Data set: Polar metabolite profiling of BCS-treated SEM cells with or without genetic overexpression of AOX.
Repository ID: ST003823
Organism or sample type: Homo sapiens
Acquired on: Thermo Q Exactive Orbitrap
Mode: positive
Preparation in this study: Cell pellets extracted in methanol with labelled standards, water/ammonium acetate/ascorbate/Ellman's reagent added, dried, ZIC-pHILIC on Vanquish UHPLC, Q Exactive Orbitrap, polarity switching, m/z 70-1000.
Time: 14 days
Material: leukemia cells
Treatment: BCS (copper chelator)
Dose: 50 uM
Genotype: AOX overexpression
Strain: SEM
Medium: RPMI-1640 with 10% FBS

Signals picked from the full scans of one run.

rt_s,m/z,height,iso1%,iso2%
548,276.997,1.0e6,-,-
548,373.035,1.0e6,-,-
549,361.055,1.3e7,14,4
549,378.081,4.8e6,13,-
549,360.059,3.5e6,-,-
549,110.027,3.0e6,3,-
549,394.076,1.0e6,18,-
549,486.070,8.3e5,-,-
551,170.057,4.3e7,4,1
551,348.068,8.0e6,10,2
551,133.060,1.3e6,-,-
551,255.016,1.2e6,-,-
551,146.092,7.1e5,-,-
551,72.080,6.7e5,-,-
552,377.085,1.2e6,-,-
553,104.107,2.6e6,-,-
553,130.044,1.6e6,-,-
553,130.055,1.4e6,-,-
553,367.003,1.1e6,16,-
553,166.071,9.4e5,-,-
553,232.081,9.0e5,-,-
553,116.070,8.3e5,-,-
553,233.076,6.9e5,-,-
553,414.004,6.9e5,-,-
553,247.092,6.7e5,-,-
555,131.047,9.9e5,-,-
556,130.049,2.6e8,5,1
556,147.076,2.2e8,0,1
556,148.079,1.3e7,2,-
556,84.044,1.2e7,6,-
556,171.076,4.7e6,10,-
556,101.071,3.8e6,4,-
556,148.073,1.7e6,-,-
558,332.560,1.0e6,55,-
558,102.055,1.0e6,-,-
558,123.055,8.0e5,-,-
558,136.061,7.7e5,-,-
558,74.023,6.4e5,-,-
559,664.112,1.0e7,24,5
559,848.123,9.0e5,31,-
559,147.071,8.6e5,-,-
559,216.062,7.2e5,-,-
561,87.055,8.9e6,3,-
562,133.060,1.2e8,0,1
562,116.034,5.3e6,5,-
562,134.064,5.3e6,2,-
562,74.023,1.3e6,-,-
562,134.057,1.1e6,-,-
562,88.039,1.0e6,-,-
562,375.038,8.8e5,36,-
562,189.196,6.7e5,-,-
564,493.109,1.9e6,19,-
564,263.086,8.1e5,12,-
565,383.037,8.1e6,14,-
565,87.055,7.8e6,4,-
565,191.066,2.3e6,6,-
565,382.040,2.0e6,-,-
565,399.010,1.2e6,16,-
565,347.070,7.3e5,-,-
567,104.070,6.6e6,4,-
567,334.088,4.9e6,-,-
567,224.076,1.7e6,8,-
567,190.071,1.1e6,-,-
567,257.076,6.9e5,15,-
568,90.055,3.5e6,4,-
568,144.065,1.3e6,6,-
570,162.076,8.6e6,7,-
570,106.050,3.4e6,3,-
570,180.086,2.8e6,6,-
570,87.044,1.5e6,-,-
570,86.060,1.4e6,6,-
570,110.057,9.4e5,-,-
570,76.039,7.3e5,-,-
571,74.096,1.7e6,-,-
573,118.086,2.8e6,-,-
573,154.074,2.4e6,-,-
576,252.107,1.4e6,9,-
577,74.096,1.8e6,-,-
577,355.066,1.5e6,-,-
577,173.201,8.1e5,-,-
579,148.060,1.9e8,6,1
579,130.050,9.3e7,0,1
579,102.055,9.0e6,4,-
579,154.074,6.7e6,-,-
579,131.053,4.6e6,12,-
579,171.076,2.1e6,7,-
579,131.034,9.0e5,-,-
579,278.086,7.2e5,12,-
580,216.062,2.5e6,5,-
580,136.063,1.8e6,-,-
580,149.057,7.3e5,-,-
582,84.044,1.2e7,4,-
585,156.042,1.8e6,-,-
585,176.103,1.2e6,-,-
585,114.091,1.1e6,-,-
585,159.076,9.0e5,-,-
586,399.142,6.5e6,15,3
586,184.138,7.8e5,-,-
586,98.983,7.5e5,-,-
588,339.106,4.9e6,8,-
588,206.055,2.5e6,7,-
588,184.080,1.5e6,-,-
588,184.084,1.0e6,-,-
588,389.119,8.4e5,12,-
589,367.137,4.9e7,11,2
589,131.118,2.4e6,-,-
589,124.999,1.9e6,-,-
589,427.103,1.8e6,19,-
589,114.091,1.2e6,-,-
591,184.073,4.0e8,6,1
591,134.044,1.3e6,-,-
591,185.070,1.2e6,-,-
591,86.096,6.9e5,-,-
592,139.055,9.3e5,-,-
593,262.050,9.0e6,4,3
595,688.127,3.5e6,27,12
599,505.068,4.5e7,21,8
599,508.071,7.7e6,19,7
599,118.086,1.9e6,-,-
599,527.050,1.1e6,18,9
599,98.984,8.3e5,-,-
599,321.091,6.9e5,9,-
601,173.020,1.9e6,4,-
601,74.096,1.7e6,6,-
604,477.078,2.8e6,21,3
607,118.086,1.8e6,-,-
607,250.091,1.5e6,8,-
608,166.071,3.2e7,6,1
608,189.196,1.2e6,-,-
608,459.068,8.5e5,17,-
610,489.113,7.9e5,15,-
611,148.060,1.9e7,7,-
611,130.050,1.4e7,5,-
611,165.087,4.5e6,-,-
611,147.076,3.4e6,-,-
611,428.034,3.3e6,12,3
611,132.065,2.4e6,-,-
611,118.086,2.3e6,-,-
611,258.109,1.7e6,-,-
611,192.050,1.6e6,4,-
611,249.107,1.4e6,-,-
611,210.060,1.2e6,9,-
611,84.044,1.2e6,-,-
611,278.086,1.1e6,4,-
611,102.055,1.1e6,-,-
611,231.097,1.1e6,-,-
611,120.065,1.0e6,-,-
611,320.059,1.0e6,16,-
611,247.092,9.4e5,-,-
611,216.086,8.8e5,-,-
611,116.070,8.1e5,-,-
611,170.057,7.9e5,-,-
611,324.091,7.8e5,-,-
611,277.102,7.2e5,-,-
611,133.060,6.7e5,-,-
613,74.096,2.0e6,-,-
613,296.062,1.1e6,8,-
613,245.112,7.9e5,9,-
614,293.097,6.8e5,12,-
616,608.086,2.8e6,19,6
616,204.086,1.7e6,8,-
616,138.055,6.7e5,7,-
622,275.087,6.5e5,11,-
631,165.087,1.4e6,-,-
631,156.076,7.7e5,6,-
639,165.087,1.5e6,-,-
639,156.076,7.5e5,-,-
640,263.123,4.1e6,11,1
643,203.052,2.4e6,6,1
643,244.078,7.3e5,10,-
645,223.074,1.1e6,-,-
652,130.050,2.1e6,-,-
652,148.060,2.0e6,-,-
660,231.010,1.4e6,6,-
662,210.060,9.8e5,7,-
665,212.095,5.1e6,7,5
666,737.988,6.6e5,32,20
668,508.001,1.1e7,12,3
668,529.970,3.1e6,25,16
668,405.007,1.4e6,10,4
668,584.085,8.3e5,18,4
668,422.034,6.6e5,10,-
669,570.995,1.5e6,27,16
672,136.061,1.4e6,5,-
672,291.129,9.4e5,11,-
688,305.096,3.1e6,12,2
688,327.078,2.1e6,11,2
688,350.154,8.7e5,15,-
688,277.102,8.5e5,10,-
694,148.060,2.3e6,-,-
694,130.050,1.5e6,-,-
694,162.076,7.4e5,7,-
698,242.641,8.0e5,23,-
701,180.086,8.7e5,-,-
728,484.974,1.7e6,10,4
728,502.001,1.2e6,13,4
728,506.943,6.5e5,24,19
746,483.989,9.1e5,10,3
755,133.097,1.6e6,6,-
757,116.070,9.3e5,-,-
770,171.149,8.0e5,-,-
783,171.149,8.1e5,-,-
784,523.996,6.9e5,12,4
806,171.149,8.3e5,-,-
823,155.127,4.3e6,-,-
823,137.103,2.0e6,-,-
823,130.086,8.8e5,6,-
823,147.112,7.9e5,6,-
826,322.075,7.3e6,12,2
826,344.057,4.8e6,12,2
826,360.031,8.0e5,12,6
826,304.065,7.2e5,12,-
826,665.124,6.7e5,23,6
837,175.118,5.1e6,-,-
845,171.149,8.5e5,-,-
852,175.118,3.6e7,7,-
852,185.127,1.8e7,-,-
854,184.123,8.5e5,-,-
859,118.086,1.8e6,-,-
893,146.165,1.0e6,-,-
915,171.149,8.5e5,-,-
950,118.086,1.7e6,-,-
989,171.149,8.2e5,-,-
1044,165.087,9.7e5,5,-
1063,168.945,7.8e5,-,-
1069,171.149,8.7e5,-,-
1070,149.023,7.8e5,-,-
1073,118.086,1.5e6,-,-
1079,720.768,2.6e6,12,-
1079,128.957,1.9e6,-,-
1079,603.817,8.0e5,-,-
1081,314.901,5.9e6,3,-
1081,654.824,3.9e6,11,5
1081,822.787,1.9e6,-,-
1081,341.883,1.6e6,-,-
1081,358.890,1.6e6,-,-
1081,950.729,1.2e6,13,-
1081,990.751,1.2e6,-,-
1081,707.804,1.1e6,-,-
1081,802.777,7.8e5,22,-
1081,696.812,7.5e5,-,-
1081,382.876,7.3e5,-,-
1081,645.806,6.9e5,-,-
1081,694.840,6.8e5,-,-
1081,864.775,6.7e5,-,-
1081,740.779,6.6e5,-,-
1082,168.945,3.2e7,-,-
1082,424.862,1.0e7,-,-
1082,402.880,1.0e7,5,4
1082,296.916,6.2e6,4,2
1082,570.843,4.7e6,7,-
1082,252.927,3.0e6,3,-
1082,632.841,2.4e6,12,6
1082,548.864,2.4e6,10,6
1082,380.897,2.3e6,5,-
1082,716.823,2.1e6,10,6
1082,212.935,1.6e6,-,-
1082,605.789,1.1e6,18,-
1082,800.804,1.1e6,14,-
1082,625.781,1.0e6,-,-
1082,656.797,8.7e5,-,-
1082,968.767,8.4e5,-,-
1082,727.814,7.7e5,-,-
1082,612.831,7.3e5,-,-
1082,948.757,6.9e5,-,-
1082,769.802,6.8e5,-,-
1083,128.953,2.6e8,1,1
1083,234.917,9.1e7,2,1
1083,274.909,8.2e7,3,1
1083,446.844,2.5e7,5,3
1083,486.837,1.5e7,5,-
1083,318.898,1.3e7,4,3
1083,592.826,4.9e6,-,-
1083,486.862,4.8e6,7,5
1083,614.804,4.7e6,10,4
1083,464.880,4.5e6,-,-
1083,676.802,3.5e6,-,-
1083,764.728,2.5e6,-,-
1083,526.882,2.3e6,8,-
1083,354.893,2.2e6,-,-
1083,906.769,2.0e6,-,-
1083,760.783,1.9e6,12,-
1083,928.752,1.6e6,17,-
1083,742.751,1.4e6,10,-
1083,665.816,1.1e6,19,-
1083,771.774,7.4e5,-,-
1083,791.785,7.1e5,-,-
1083,550.837,6.9e5,-,-
1083,729.786,6.8e5,-,-
1083,910.716,6.6e5,27,-
1083,466.839,6.4e5,-,-
1085,340.880,4.6e7,-,-
1085,380.872,3.1e7,4,-
1085,552.810,1.3e7,6,3
1085,208.938,7.5e6,2,-
1085,658.769,5.9e6,7,-
1085,508.844,5.7e6,-,-
1085,530.827,5.3e6,6,-
1085,592.800,5.1e6,-,-
1085,636.787,5.0e6,7,5
1085,698.785,3.5e6,10,5
1085,420.865,3.2e6,6,4
1085,782.766,2.4e6,11,-
1085,738.806,2.2e6,13,4
1085,698.758,1.9e6,9,16
1085,826.733,1.6e6,-,-
1085,844.764,1.4e6,14,-
1085,954.675,1.1e6,-,-
1085,749.792,1.0e6,-,-
1085,342.884,9.3e5,-,-
1085,780.794,9.0e5,-,-
1085,833.779,8.2e5,21,-
1085,932.698,7.9e5,-,-
1085,718.796,7.6e5,22,-
1085,811.795,7.1e5,-,-
1085,875.766,7.1e5,-,-
1085,848.710,6.8e5,-,-
1085,583.807,6.6e5,-,-
1085,731.746,6.5e5,-,-
1086,804.751,2.2e6,12,6
1086,884.785,9.2e5,-,-
1086,711.749,8.5e5,-,-
1086,634.814,7.8e5,-,-
1086,499.826,7.5e5,-,-
1086,870.693,7.2e5,-,-
1086,866.751,6.7e5,-,-
1086,594.800,6.6e5,-,-
1088,623.823,1.0e6,-,-
1088,581.834,8.9e5,-,-
1088,541.818,8.9e5,-,-
1088,128.959,8.7e5,-,-
1088,678.760,7.7e5,-,-
1088,687.794,7.4e5,-,-
1095,114.091,6.7e5,7,-
1097,74.096,1.2e6,-,-
1106,396.845,9.1e5,-,-
1107,250.891,3.8e6,2,6
1107,290.883,2.7e6,2,5
1107,356.854,1.3e6,3,7
1109,144.927,1.6e7,1,7
1109,184.919,1.8e6,-,-
1110,266.865,1.7e6,3,14
1110,306.856,1.0e6,-,-
1113,94.929,2.0e6,-,-
1113,78.955,1.7e6,-,-
1113,200.893,1.1e6,-,-
1113,322.830,6.5e5,-,-
1115,160.901,1.2e7,-,-
1115,162.899,1.7e6,1,3
1115,282.838,1.3e6,2,21
1118,298.812,1.0e6,2,28
1118,216.867,7.3e5,-,-
1119,176.875,8.9e6,1,21
1119,94.929,3.6e6,-,-
1121,128.953,4.3e6,-,-
1121,184.919,6.8e5,-,-
1129,128.953,2.0e7,-,-
1129,144.927,1.4e7,-,-
1129,146.165,2.8e6,6,-
1129,250.891,2.7e6,-,-
1129,118.086,1.7e6,-,-
1129,184.919,1.7e6,-,-
1129,266.865,1.3e6,-,-
1129,146.925,9.4e5,-,-
1129,200.893,8.1e5,-,-
1129,306.857,7.8e5,-,-
1149,144.927,1.3e6,-,-
1158,128.953,1.7e6,-,-
1179,128.953,1.3e6,-,-
1194,212.095,1.4e6,8,-
1199,171.149,7.4e5,-,-
